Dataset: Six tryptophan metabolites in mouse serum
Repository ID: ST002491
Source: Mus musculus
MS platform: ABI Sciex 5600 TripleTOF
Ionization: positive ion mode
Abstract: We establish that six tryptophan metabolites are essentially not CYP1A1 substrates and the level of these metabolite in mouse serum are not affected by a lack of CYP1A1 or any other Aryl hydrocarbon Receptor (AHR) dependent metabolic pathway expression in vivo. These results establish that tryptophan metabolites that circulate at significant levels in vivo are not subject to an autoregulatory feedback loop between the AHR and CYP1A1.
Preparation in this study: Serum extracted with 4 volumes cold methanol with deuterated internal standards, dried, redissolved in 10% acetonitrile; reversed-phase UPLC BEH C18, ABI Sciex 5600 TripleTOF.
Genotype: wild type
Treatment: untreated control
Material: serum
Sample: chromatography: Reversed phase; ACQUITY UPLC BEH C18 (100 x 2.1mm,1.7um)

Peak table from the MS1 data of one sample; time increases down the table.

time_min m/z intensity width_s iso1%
15.72 596.374 9.2e2 10 -
15.72 829.551 7.8e2 12 -
15.72 732.037 7.4e2 12 -
15.72 319.162 6.5e2 14 -
15.72 874.580 6.0e2 10 -
15.72 787.528 6.0e2 10 -
15.72 60.044 5.1e2 21 -
15.72 759.560 5.0e2 10 -
15.76 385.293 1.6e3 14 -
15.76 512.416 1.3e3 14 -
15.76 617.385 9.7e2 12 -
15.76 126.961 9.0e2 21 -
15.76 556.441 8.6e2 14 -
15.76 795.545 7.9e2 10 -
15.76 741.534 7.8e2 36 -
15.76 926.537 6.5e2 14 -
15.76 820.536 6.3e2 10 -
15.76 182.962 5.8e2 17 -
15.76 301.164 5.1e2 12 -
15.80 468.390 1.8e3 12 31
15.80 371.767 1.6e3 17 38
15.80 380.337 1.4e3 12 -
15.80 309.132 1.1e3 17 -
15.80 402.264 1.0e3 10 -
15.80 384.292 1.0e3 17 -
15.80 615.483 9.3e2 33 -
15.80 363.311 8.3e2 10 -
15.80 426.310 5.9e2 12 -
15.80 215.125 5.4e2 12 -
15.84 573.365 2.1e3 12 -
15.84 355.283 1.3e3 19 -
15.84 702.538 1.0e3 12 -
15.84 619.441 9.5e2 29 -
15.84 910.540 8.3e2 14 -
15.88 865.565 7.5e2 26 -
15.92 274.175 1.6e3 12 -
15.96 523.358 2.0e3 10 -
15.96 526.289 9.7e2 29 -
16.00 614.340 2.2e3 19 -
16.00 643.435 2.1e3 14 -
16.00 311.314 2.1e3 19 -
16.00 391.285 2.0e3 17 -
16.00 624.962 1.9e3 14 67
16.00 844.509 1.9e3 14 -
16.00 608.327 1.7e3 14 -
16.00 344.791 1.3e3 52 -
16.04 658.508 1.9e3 24 -
16.04 399.764 1.7e3 45 -
16.04 184.073 1.5e3 52 -
16.04 309.131 1.0e3 81 -
16.04 85.939 9.1e2 12 -
16.08 394.353 2.1e3 31 -
16.08 732.442 1.8e3 10 -
16.08 373.223 1.6e3 7 -
16.08 879.547 1.3e3 19 -
16.08 601.276 1.3e3 17 -
16.08 319.160 1.3e3 10 -
16.08 447.337 1.1e3 14 -
16.08 521.347 1.1e3 29 -
16.08 783.517 1.1e3 24 -
16.08 866.580 9.8e2 48 -
16.12 731.539 1.6e3 21 65
16.12 768.553 1.2e3 33 -
16.12 395.361 1.2e3 26 -
16.12 333.300 1.1e3 31 -
16.12 421.353 1.1e3 21 -
16.12 652.420 9.3e2 12 -
16.12 399.261 7.4e2 21 -
16.12 343.174 7.3e2 74 -
16.12 894.546 6.1e2 19 -
16.16 485.290 2.1e3 10 -
16.16 701.341 1.1e3 12 -
16.16 726.432 9.9e2 33 -
16.16 722.546 9.8e2 19 -
16.16 788.543 9.2e2 33 -
16.16 723.548 8.6e2 33 -
16.16 424.363 6.1e2 12 -
16.16 874.583 5.5e2 33 -
16.16 217.105 4.9e2 67 -
16.16 104.106 4.7e2 26 -
16.16 860.532 4.7e2 19 -
16.16 100.957 3.4e2 21 -
16.20 741.549 1.8e3 24 65
16.20 280.263 1.6e3 45 -
16.20 878.541 1.6e3 26 -
16.20 890.520 1.4e3 17 73
16.20 341.179 1.2e3 10 -
16.20 850.537 1.1e3 14 -
16.20 383.331 1.0e3 10 -
16.20 379.252 1.0e3 24 -
16.20 389.253 8.9e2 95 -
16.20 898.583 5.7e2 19 -
16.20 785.513 5.1e2 19 -
16.20 887.549 5.0e2 26 -
16.20 519.327 4.4e2 29 -
16.24 754.538 1.1e3 31 -
16.24 701.559 1.0e3 29 -
16.24 539.391 7.9e2 10 -
16.24 467.322 7.1e2 14 -
16.24 801.558 6.9e2 14 -
16.24 796.493 6.5e2 21 -
16.24 423.257 6.1e2 26 -
16.24 715.562 5.8e2 12 -
16.24 800.522 4.6e2 31 -
16.28 352.321 1.9e3 10 -
16.28 794.545 1.2e3 36 -
16.28 654.942 9.9e2 12 -
16.28 893.536 7.8e2 19 -
16.28 839.556 7.4e2 31 -
16.28 215.125 6.3e2 67 -
16.28 544.337 5.8e2 45 -
16.28 381.751 5.4e2 24 -
16.28 305.159 5.0e2 12 -
16.28 397.756 4.9e2 45 -
16.32 374.303 2.1e3 12 -
16.32 886.538 1.4e3 78 -
16.32 758.031 1.3e3 10 -
16.32 726.443 1.3e3 14 -
16.32 511.353 5.8e2 21 -
16.32 393.297 5.4e2 52 -
16.36 359.294 2.2e3 17 -
16.36 300.289 2.0e3 10 -
16.36 322.271 1.2e3 7 -
16.36 846.600 9.9e2 55 -
16.36 787.534 7.3e2 24 -
16.36 865.564 6.3e2 43 -
16.36 401.216 4.3e2 36 -
16.39 842.515 4.1e2 19 -
16.43 301.203 1.2e3 14 -
16.43 724.453 6.2e2 24 -
16.43 755.541 6.0e2 19 -
16.43 759.565 4.5e2 21 -
16.47 864.561 2.2e3 12 -
16.47 317.179 2.0e3 14 -
16.47 580.436 1.9e3 14 40
16.47 879.541 1.7e3 17 76
16.47 798.561 1.3e3 26 -
16.47 718.540 1.2e3 38 -
16.47 602.416 1.2e3 12 -
16.47 876.524 9.7e2 14 -
16.47 542.392 9.6e2 17 -
16.47 826.536 9.4e2 26 -
16.47 800.579 9.3e2 17 -
16.47 350.156 8.7e2 10 -
16.47 542.318 8.0e2 29 -
16.47 419.311 7.9e2 14 -
16.47 399.255 7.5e2 36 -
16.47 818.575 7.4e2 31 -
16.47 426.311 7.4e2 40 -
16.47 934.532 6.7e2 17 -
16.47 836.524 6.3e2 19 -
16.47 392.287 6.0e2 59 -
16.47 485.357 5.4e2 24 -
16.47 395.366 5.2e2 29 -
16.47 430.377 4.9e2 55 -
16.47 313.905 4.9e2 21 -
16.47 717.553 4.4e2 21 -
16.47 454.302 4.4e2 43 -
16.47 90.507 3.9e2 59 -
16.47 136.112 3.6e2 45 -
16.51 820.547 2.0e3 12 -
16.51 725.454 1.7e3 12 -
16.51 872.553 1.5e3 31 -
16.51 427.281 1.4e3 12 -
16.51 775.556 1.3e3 26 -
16.51 271.151 1.2e3 31 -
16.51 351.283 1.1e3 33 -
16.51 901.531 8.4e2 14 -
16.51 353.158 7.8e2 45 -
16.51 434.766 7.6e2 78 -
16.51 395.264 7.3e2 71 -
16.51 729.590 6.8e2 26 -
16.51 299.146 6.6e2 24 -
16.51 390.264 6.4e2 12 -
16.51 371.316 5.4e2 17 -
16.51 184.985 5.3e2 52 -
16.51 568.340 5.2e2 55 -
16.51 526.294 5.2e2 33 -
16.51 199.094 5.2e2 45 -
16.51 150.128 4.1e2 59 -
16.55 143.959 7.3e2 102 -
16.55 847.603 6.8e2 17 -
16.55 563.443 6.6e2 31 -
16.55 98.961 6.4e2 219 -
16.55 672.522 5.3e2 14 -
16.55 894.554 3.7e2 19 -
16.59 312.326 2.0e3 21 -
16.59 60.044 6.9e2 195 -
16.63 304.175 3.5e2 17 -
16.67 427.325 7.9e2 24 -
16.71 853.642 8.8e2 19 -
16.71 281.245 7.7e2 36 -
16.71 595.879 7.1e2 10 -
16.71 648.423 6.6e2 33 -
16.75 197.119 2.1e3 10 -
16.75 381.352 1.8e3 64 40
16.75 439.237 1.4e3 10 -
16.75 409.203 1.1e3 10 -
16.75 291.269 9.1e2 17 -
16.75 423.260 9.1e2 12 -
